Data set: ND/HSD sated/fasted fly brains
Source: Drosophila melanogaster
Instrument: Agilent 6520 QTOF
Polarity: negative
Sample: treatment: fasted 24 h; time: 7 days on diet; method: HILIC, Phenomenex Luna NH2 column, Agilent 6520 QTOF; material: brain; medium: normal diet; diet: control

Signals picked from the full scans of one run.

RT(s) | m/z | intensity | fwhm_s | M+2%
1419 | 353.857 | 1.3e3 | 27 | -
1419 | 658.790 | 1.1e3 | 92 | -
1419 | 285.046 | 9.9e2 | 43 | -
1419 | 864.738 | 9.0e2 | 106 | -
1419 | 337.061 | 8.0e2 | 16 | -
1419 | 283.265 | 7.0e2 | 76 | -
1419 | 348.855 | 6.7e2 | 10 | -
1420 | 197.039 | 1.8e3 | 44 | -
1420 | 372.863 | 1.7e3 | 91 | -
1420 | 390.867 | 1.3e3 | 90 | -
1420 | 691.974 | 1.2e3 | 87 | -
1420 | 968.002 | 1.1e3 | 90 | -
1420 | 198.954 | 9.7e2 | 48 | -
1420 | 285.049 | 8.2e2 | 10 | -
1420 | 408.874 | 7.3e2 | 16 | -
1421 | 477.840 | 1.4e3 | 59 | -
1421 | 399.865 | 1.3e3 | 7 | -
1421 | 276.879 | 9.9e2 | 18 | -
1421 | 452.829 | 9.1e2 | 39 | -
1421 | 544.850 | 7.4e2 | 8 | -
1422 | 186.975 | 2.0e3 | 91 | -
1422 | 254.906 | 1.9e3 | 39 | -
1422 | 138.937 | 1.7e3 | 48 | -
1422 | 596.815 | 1.4e3 | 52 | -
1422 | 314.892 | 1.4e3 | 32 | -
1422 | 255.234 | 1.2e3 | 36 | -
1422 | 700.798 | 1.1e3 | 67 | -
1422 | 681.793 | 1.0e3 | 140 | -
1422 | 381.905 | 7.8e2 | 55 | -
1422 | 516.822 | 6.6e2 | 14 | -
1423 | 699.795 | 8.9e2 | 32 | -
1425 | 176.982 | 9.9e2 | 14 | -
1425 | 199.000 | 9.6e2 | 59 | -
1425 | 332.888 | 8.6e2 | 8 | -
1425 | 597.813 | 7.8e2 | 15 | -
1425 | 559.806 | 7.7e2 | 29 | -
1425 | 372.968 | 7.4e2 | 34 | -
1425 | 350.850 | 6.9e2 | 14 | -
1425 | 761.772 | 6.6e2 | 6 | -
1425 | 543.842 | 6.5e2 | 38 | -
1426 | 358.884 | 1.7e3 | 17 | -
1426 | 372.861 | 1.6e3 | 14 | -
1426 | 374.853 | 1.4e3 | 52 | -
1426 | 272.880 | 1.3e3 | 33 | -
1426 | 157.123 | 1.2e3 | 55 | -
1426 | 134.973 | 9.7e2 | 58 | -
1426 | 275.882 | 8.6e2 | 27 | -
1426 | 581.812 | 8.3e2 | 87 | -
1426 | 337.065 | 7.8e2 | 12 | -
1426 | 550.767 | 7.6e2 | 10 | -
1426 | 604.810 | 7.4e2 | 15 | -
1426 | 171.138 | 6.9e2 | 18 | -
1426 | 138.983 | 6.9e2 | 9 | -
1427 | 330.907 | 1.6e3 | 13 | -
1427 | 413.858 | 1.5e3 | 11 | -
1427 | 114.926 | 1.4e3 | 24 | -
1427 | 253.018 | 1.0e3 | 22 | -
1427 | 313.901 | 9.9e2 | 58 | -
1427 | 295.887 | 8.5e2 | 29 | -
1427 | 94.982 | 7.9e2 | 30 | -
1427 | 319.886 | 7.5e2 | 57 | -
1427 | 484.879 | 6.5e2 | 60 | -
1427 | 340.892 | 6.5e2 | 30 | -
1427 | 459.829 | 6.5e2 | 28 | -
1427 | 786.759 | 6.5e2 | 100 | -
1428 | 168.965 | 6.7e2 | 12 | -
1428 | 392.858 | 6.4e2 | 7 | -
1429 | 233.043 | 9.3e2 | 6 | -
1429 | 168.962 | 8.4e2 | 30 | -
1430 | 556.808 | 6.8e2 | 19 | -
1431 | 254.952 | 6.9e2 | 6 | -
1432 | 761.766 | 9.0e2 | 89 | -
1433 | 502.837 | 1.3e3 | 142 | -
1434 | 314.897 | 1.1e3 | 8 | -
1434 | 155.062 | 1.0e3 | 11 | -
1434 | 516.798 | 8.4e2 | 14 | -
1435 | 455.834 | 1.7e3 | 221 | -
1436 | 254.904 | 1.5e3 | 6 | -
1436 | 478.836 | 1.1e3 | 45 | -
1436 | 254.956 | 1.1e3 | 12 | -
1436 | 212.916 | 1.1e3 | 7 | -
1436 | 621.824 | 8.3e2 | 55 | -
1436 | 143.107 | 8.0e2 | 37 | -
1436 | 283.261 | 6.5e2 | 11 | -
1437 | 413.874 | 1.9e3 | 25 | -
1437 | 233.040 | 8.6e2 | 8 | -
1437 | 432.831 | 8.3e2 | 41 | -
1437 | 362.900 | 8.0e2 | 9 | -
1437 | 804.769 | 7.1e2 | 43 | -
1439 | 295.889 | 6.5e2 | 10 | -
1440 | 252.921 | 1.3e3 | 14 | -
1440 | 196.907 | 1.2e3 | 26 | -
1441 | 390.864 | 1.0e3 | 39 | -
1442 | 330.901 | 1.3e3 | 8 | -
1442 | 312.981 | 8.3e2 | 15 | -
1442 | 276.880 | 7.2e2 | 18 | -
1442 | 356.991 | 7.2e2 | 26 | -
1443 | 372.864 | 1.9e3 | 123 | -
1443 | 427.007 | 1.1e3 | 10 | -
1443 | 734.772 | 8.8e2 | 13 | -
